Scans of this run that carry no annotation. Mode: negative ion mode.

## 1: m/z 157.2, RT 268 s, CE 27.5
peaks:
  85.0: 15
  112.1: 7
  113.0: 84
  117.0: 5
  127.0: 6
  138.4: 14
  139.1: 48
  139.9: 6
  157.0: 999

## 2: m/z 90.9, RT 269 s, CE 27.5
peaks:
  58.9: 55
  71.0: 71
  88.9: 33
  90.9: 999

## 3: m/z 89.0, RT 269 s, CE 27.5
peaks:
  88.9: 999

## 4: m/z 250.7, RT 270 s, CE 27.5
peaks:
  179.0: 206
  188.9: 324
  205.2: 142
  206.3: 619
  206.9: 999
  220.1: 270
  233.0: 175
  234.2: 105
  235.2: 307
  236.2: 106

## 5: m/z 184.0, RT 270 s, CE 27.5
peaks:
  68.9: 105
  88.9: 616
  109.1: 197
  125.1: 303
  139.1: 999
  140.0: 130
  150.8: 124
  155.0: 133
  165.0: 546
  166.2: 116

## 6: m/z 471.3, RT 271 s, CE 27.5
peaks:
  195.1: 26
  198.1: 21
  226.3: 25
  341.1: 38
  408.6: 21
  427.1: 55
  428.4: 31
  453.2: 999
  454.2: 152
  468.3: 23

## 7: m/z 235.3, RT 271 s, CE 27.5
peaks:
  78.9: 999
  176.4: 24
  177.9: 26
  190.9: 49
  192.1: 20
  217.0: 43
  220.1: 202

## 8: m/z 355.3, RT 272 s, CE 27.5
peaks:
  283.3: 165
  305.1: 192
  307.1: 689
  308.1: 166
  309.3: 823
  310.3: 212
  311.2: 999
  312.3: 207
  337.1: 734
  338.2: 210

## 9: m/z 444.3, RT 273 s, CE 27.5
peaks:
  128.1: 306
  145.9: 518
  271.2: 187
  314.2: 387
  315.2: 290
  382.4: 140
  400.3: 999
  401.3: 278
  426.2: 753
  427.2: 230

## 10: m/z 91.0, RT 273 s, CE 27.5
peaks:
  59.1: 48
  70.9: 66
  74.9: 8
  89.0: 22
  91.0: 999

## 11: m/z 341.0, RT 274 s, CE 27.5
peaks:
  223.2: 999
  231.0: 38
  241.2: 49
  297.1: 240
  298.1: 130
  322.1: 26
  323.1: 56

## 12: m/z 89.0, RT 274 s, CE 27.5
peaks:
  88.1: 25
  89.0: 999

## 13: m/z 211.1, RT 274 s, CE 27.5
peaks:
  154.1: 999
  167.1: 453

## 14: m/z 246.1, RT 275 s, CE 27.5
peaks:
  133.0: 221
  134.1: 22
  147.0: 47
  160.0: 48
  175.0: 26
  182.2: 44
  202.1: 44
  206.9: 162
  218.0: 999
  219.1: 149

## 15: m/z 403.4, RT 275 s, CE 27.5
peaks:
  143.1: 152
  179.1: 184
  223.1: 999
  224.2: 118
  335.0: 120
  358.3: 56
  359.2: 150
  384.2: 93
  385.3: 150
  403.0: 68

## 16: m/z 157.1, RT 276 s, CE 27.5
peaks:
  113.0: 7
  139.0: 8
  157.0: 999

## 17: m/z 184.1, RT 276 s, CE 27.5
peaks:
  68.9: 137
  89.1: 594
  100.9: 169
  138.9: 999
  139.9: 202
  141.2: 232
  151.1: 137
  155.0: 156
  165.0: 576
  166.9: 170

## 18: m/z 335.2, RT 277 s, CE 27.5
peaks:
  187.0: 59
  257.2: 54
  273.3: 104
  275.2: 193
  290.2: 58
  291.2: 60
  295.0: 999
  295.9: 62
  316.3: 95
  317.3: 205

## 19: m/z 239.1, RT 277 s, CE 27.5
peaks:
  83.0: 44
  111.1: 25
  129.0: 759
  137.1: 41
  155.0: 45
  177.2: 22
  195.2: 61
  221.1: 999
  222.2: 62
  223.0: 43

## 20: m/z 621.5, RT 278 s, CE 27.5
peaks:
  305.2: 30
  377.2: 21
  535.4: 999
  536.4: 311
  559.5: 607
  560.4: 227
  576.4: 24
  577.6: 52
  603.4: 587
  604.5: 126

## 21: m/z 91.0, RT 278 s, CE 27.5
peaks:
  59.0: 68
  71.0: 100
  89.1: 40
  91.1: 999

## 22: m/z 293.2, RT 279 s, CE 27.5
peaks:
  221.2: 236
  236.1: 999

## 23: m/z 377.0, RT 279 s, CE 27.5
peaks:
  293.2: 36
  314.9: 999
  358.8: 85

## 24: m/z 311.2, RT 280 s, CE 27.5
peaks:
  249.3: 999
  250.3: 52
  293.2: 278
  294.3: 31

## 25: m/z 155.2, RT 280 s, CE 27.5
peaks:
  58.9: 19
  98.9: 21
  111.0: 45
  111.9: 17
  125.0: 16
  127.0: 117
  127.9: 14
  136.9: 44
  146.2: 34
  155.1: 999

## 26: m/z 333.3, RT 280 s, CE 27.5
peaks:
  203.1: 51
  205.1: 72
  217.2: 44
  259.1: 33
  283.1: 35
  285.2: 628
  286.1: 113
  287.1: 999
  288.2: 197
  315.2: 56

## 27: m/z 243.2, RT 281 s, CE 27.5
peaks:
  125.0: 999
  169.0: 223

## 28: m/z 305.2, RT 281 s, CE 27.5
peaks:
  249.0: 31
  250.1: 35
  251.1: 41
  261.2: 43
  263.2: 46
  277.1: 999
  278.1: 185
  305.1: 37

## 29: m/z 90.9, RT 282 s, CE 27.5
peaks:
  58.8: 63
  70.9: 71
  89.0: 24
  91.0: 999

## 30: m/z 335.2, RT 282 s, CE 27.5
peaks:
  271.3: 38
  273.3: 999
  274.3: 149
  291.2: 214
  292.3: 46
  294.9: 150
  299.2: 47
  317.2: 676
  318.2: 128

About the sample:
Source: Rattus norvegicus
Instrument: Thermo Q Exactive Orbitrap
This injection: method: negative mode, reversed phase C18-PFP; material: brain tissue; chromatography: Reversed phase; ACE Excel 2 C18-PFP (100 x 2.1mm, 2um)
Dataset: Cocaine administration and withdrawal
Accession: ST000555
